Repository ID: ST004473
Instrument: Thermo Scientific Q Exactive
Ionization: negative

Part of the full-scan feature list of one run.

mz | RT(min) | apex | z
511.026 | 17.82 | 3.2e5 | -
554.991 | 17.82 | 3.0e5 | -
563.013 | 17.83 | 1.0e6 | -
390.034 | 17.83 | 5.7e5 | -
504.971 | 17.83 | 3.5e5 | -
869.991 | 17.83 | 8.0e5 | 2
469.351 | 17.83 | 6.8e5 | -
472.037 | 17.83 | 5.5e5 | -
493.492 | 17.83 | 3.2e5 | -
387.267 | 17.84 | 1.5e6 | -
222.892 | 17.84 | 8.6e5 | -
919.982 | 17.84 | 5.6e5 | -
602.976 | 17.84 | 5.0e5 | -
977.021 | 17.84 | 5.0e5 | -
321.179 | 17.84 | 2.6e5 | -
304.817 | 17.84 | 8.4e5 | -
653.505 | 17.84 | 6.2e5 | 2
777.009 | 17.84 | 4.5e5 | -
897.498 | 17.84 | 3.8e5 | -
736.009 | 17.84 | 3.8e5 | -
723.526 | 17.84 | 3.3e5 | -
800.967 | 17.84 | 3.1e5 | -
992.995 | 17.84 | 2.9e5 | -
817.009 | 17.85 | 1.2e6 | 2
829.991 | 17.85 | 5.8e5 | -
742.993 | 17.85 | 5.2e5 | -
865.998 | 17.85 | 4.8e5 | -
591.469 | 17.85 | 4.8e5 | -
682.025 | 17.85 | 4.3e5 | -
223.148 | 17.85 | 8.2e5 | -
811.947 | 17.85 | 2.9e5 | -
895.019 | 17.86 | 1.4e6 | 1
673.973 | 17.86 | 9.3e5 | 1
660.989 | 17.86 | 5.9e5 | -
840.970 | 17.86 | 5.4e5 | -
718.467 | 17.86 | 4.2e5 | -
157.053 | 17.86 | 3.9e5 | -
612.503 | 17.86 | 3.7e5 | -
878.481 | 17.86 | 3.2e5 | -
959.980 | 17.86 | 3.2e5 | -
784.496 | 17.86 | 2.9e5 | -
550.616 | 17.86 | 2.7e5 | -
852.951 | 17.86 | 1.3e6 | -
713.972 | 17.86 | 8.8e5 | 2
541.979 | 17.86 | 8.6e5 | -
650.986 | 17.86 | 7.4e5 | -
676.965 | 17.86 | 7.3e5 | -
82.003 | 17.86 | 7.2e5 | -
795.976 | 17.86 | 7.1e5 | -
824.995 | 17.86 | 6.0e5 | -
561.975 | 17.86 | 5.9e5 | -
389.291 | 17.86 | 5.8e5 | -
725.953 | 17.86 | 5.3e5 | -
643.979 | 17.86 | 5.2e5 | -
794.966 | 17.86 | 4.6e5 | -
592.968 | 17.86 | 4.4e5 | -
906.999 | 17.86 | 4.1e5 | -
759.469 | 17.86 | 3.9e5 | -
815.942 | 17.86 | 3.9e5 | -
755.474 | 17.86 | 3.7e5 | -
402.744 | 17.86 | 3.5e5 | -
619.989 | 17.86 | 3.2e5 | -
636.464 | 17.86 | 3.1e5 | -
690.948 | 17.86 | 2.9e5 | -
763.461 | 17.86 | 2.7e5 | -
783.995 | 17.87 | 8.7e5 | 1
606.998 | 17.87 | 7.7e5 | -
583.482 | 17.87 | 6.7e5 | -
701.992 | 17.87 | 6.3e5 | 2
712.963 | 17.87 | 6.1e5 | -
594.962 | 17.87 | 5.8e5 | -
673.472 | 17.87 | 4.6e5 | -
571.001 | 17.87 | 3.9e5 | -
652.963 | 17.87 | 3.7e5 | -
520.973 | 17.87 | 2.9e5 | -
262.877 | 17.87 | 2.5e5 | -
651.965 | 17.87 | 2.5e5 | -
934.953 | 17.88 | 8.7e5 | 1
807.957 | 17.88 | 5.6e5 | -
639.956 | 17.88 | 5.6e5 | -
666.984 | 17.88 | 4.9e5 | -
868.925 | 17.88 | 4.4e5 | -
848.957 | 17.88 | 4.1e5 | -
803.963 | 17.88 | 3.8e5 | 2
733.939 | 17.88 | 3.8e5 | -
323.999 | 17.88 | 2.9e5 | -
845.464 | 17.88 | 2.9e5 | -
889.960 | 17.88 | 2.8e5 | -
239.997 | 17.88 | 1.4e6 | -
631.969 | 17.88 | 9.3e5 | 2
774.941 | 17.88 | 5.5e5 | -
630.960 | 17.88 | 5.2e5 | -
509.968 | 17.88 | 4.4e5 | -
766.955 | 17.88 | 4.1e5 | -
772.015 | 17.88 | 3.6e5 | -
950.928 | 17.88 | 3.2e5 | -
920.958 | 17.88 | 3.0e5 | -
469.358 | 17.88 | 3.0e5 | -
911.994 | 17.88 | 2.8e5 | -
598.955 | 17.89 | 1.3e6 | 1
